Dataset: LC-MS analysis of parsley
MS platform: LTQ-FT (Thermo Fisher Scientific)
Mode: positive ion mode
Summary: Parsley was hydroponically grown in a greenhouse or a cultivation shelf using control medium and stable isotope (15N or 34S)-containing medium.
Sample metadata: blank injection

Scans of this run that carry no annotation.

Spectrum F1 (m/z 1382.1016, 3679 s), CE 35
m/e,height (%)
1364.1592,100
1335.9501,48
1302.4543,29
1257.2595,85
1256.2930,95

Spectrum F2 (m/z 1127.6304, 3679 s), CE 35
m/e,height (%)
991.3972,100
664.2407,50

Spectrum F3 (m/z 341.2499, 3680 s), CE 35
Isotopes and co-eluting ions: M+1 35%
m/e,height (%)
323.2860,100
322.6833,10
247.2707,6
135.0093,6

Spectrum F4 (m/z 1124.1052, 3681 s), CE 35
m/e,height (%)
1106.3464,13
1105.4503,56
991.9731,100
990.2668,19
967.8160,5
892.4735,31
879.2975,17
790.9869,24
667.9673,13

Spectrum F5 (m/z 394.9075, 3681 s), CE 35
m/e,height (%)
385.0827,4
377.3340,100
376.3461,52
367.1456,7
353.9961,5
349.3542,6
339.0767,5
327.3201,4
319.3282,5
304.3589,5
299.8122,5
253.9837,4
195.2350,7
181.1074,7
140.8639,5

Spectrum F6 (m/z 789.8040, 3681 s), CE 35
m/e,height (%)
786.7219,41
774.1301,12
772.8357,47
771.9164,40
771.2205,100
769.6792,15
761.8181,18
754.0773,65
753.3148,19
747.7769,38
746.5657,11
743.0349,23
732.7876,16
712.7880,50
689.8820,20
686.9810,31
532.2391,16
521.3090,28
506.2539,36
416.9343,10
398.8665,11
268.9436,15

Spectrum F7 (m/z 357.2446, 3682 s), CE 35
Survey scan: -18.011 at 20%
m/e,height (%)
339.3194,100
321.2967,7
316.1206,6

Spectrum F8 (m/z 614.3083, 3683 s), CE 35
m/e,height (%)
598.9343,13
596.8879,20
596.0455,100
579.9692,8
579.1474,13
577.9919,20
569.1306,16
567.7401,81
555.4193,13
551.7178,44
525.4205,31
518.1695,29
478.9060,24
467.5613,18
403.1431,16
399.1243,17
371.7180,7
351.4296,10
329.1196,8
287.0735,23
257.2848,15
252.1246,10

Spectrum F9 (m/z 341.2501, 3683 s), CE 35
m/e,height (%)
323.2368,100
135.0370,4

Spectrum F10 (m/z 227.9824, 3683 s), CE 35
m/e,height (%)
186.9587,100

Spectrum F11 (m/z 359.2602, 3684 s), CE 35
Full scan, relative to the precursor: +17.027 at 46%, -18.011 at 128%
m/e,height (%)
341.3852,100
322.6503,7
317.8680,12
314.7745,7
255.1161,6
251.2031,8

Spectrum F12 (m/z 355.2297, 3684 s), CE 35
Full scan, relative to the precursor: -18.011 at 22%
m/e,height (%)
337.3908,100
331.7955,5
327.3960,21
319.3781,8
313.8582,45
309.1183,5
266.9544,6
261.3133,5
